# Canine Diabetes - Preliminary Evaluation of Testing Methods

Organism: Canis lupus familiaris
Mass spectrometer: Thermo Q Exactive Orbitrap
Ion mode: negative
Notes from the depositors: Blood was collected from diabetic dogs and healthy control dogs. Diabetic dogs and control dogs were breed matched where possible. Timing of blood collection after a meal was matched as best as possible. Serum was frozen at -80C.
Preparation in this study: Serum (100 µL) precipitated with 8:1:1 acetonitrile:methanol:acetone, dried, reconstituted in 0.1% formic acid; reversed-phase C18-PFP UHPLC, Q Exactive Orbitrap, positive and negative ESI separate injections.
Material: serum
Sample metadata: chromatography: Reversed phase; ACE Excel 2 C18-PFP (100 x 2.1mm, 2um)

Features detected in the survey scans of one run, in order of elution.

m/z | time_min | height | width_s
512.299 | 12.39 | 9.6e4 | 3
378.241 | 12.41 | 1.9e5 | 3
309.171 | 12.41 | 1.9e5 | 6
277.181 | 12.41 | 7.3e4 | 4
287.223 | 12.41 | 6.0e4 | 3
313.239 | 12.43 | 1.0e5 | 3
526.294 | 12.43 | 4.9e4 | 5
91.030 | 12.43 | 3.2e4 | 44
588.331 | 12.46 | 2.9e5 | 8
271.191 | 12.47 | 8.3e4 | 4
93.007 | 12.50 | 7.6e4 | 224
309.171 | 12.52 | 3.4e5 | 4
315.254 | 12.52 | 6.1e4 | 3
328.904 | 12.52 | 4.4e4 | 85
785.474 | 12.53 | 1.6e5 | 3
437.241 | 12.53 | 1.0e5 | 4
283.191 | 12.53 | 8.7e4 | 4
488.238 | 12.53 | 8.5e4 | 5
184.896 | 12.53 | 4.4e4 | 88
524.278 | 12.53 | 3.4e4 | 5
564.331 | 12.54 | 2.1e5 | 6
586.315 | 12.54 | 1.0e5 | 4
580.287 | 12.56 | 5.3e4 | 3
191.108 | 12.57 | 4.1e5 | 4
500.278 | 12.57 | 2.5e5 | 4
474.263 | 12.57 | 3.8e4 | 6
476.279 | 12.57 | 3.4e4 | 4
307.116 | 12.60 | 1.1e5 | 4
195.139 | 12.60 | 5.5e4 | 4
255.197 | 12.62 | 3.6e4 | 5
538.315 | 12.63 | 2.3e5 | 7
619.289 | 12.63 | 6.3e4 | 6
562.315 | 12.65 | 1.9e5 | 4
300.067 | 12.65 | 6.7e4 | 4
290.038 | 12.65 | 4.0e4 | 4
286.051 | 12.66 | 5.0e4 | 3
215.165 | 12.66 | 3.9e4 | 4
586.315 | 12.68 | 1.5e5 | 3
379.174 | 12.68 | 3.7e4 | 3
368.976 | 12.69 | 2.3e5 | 9
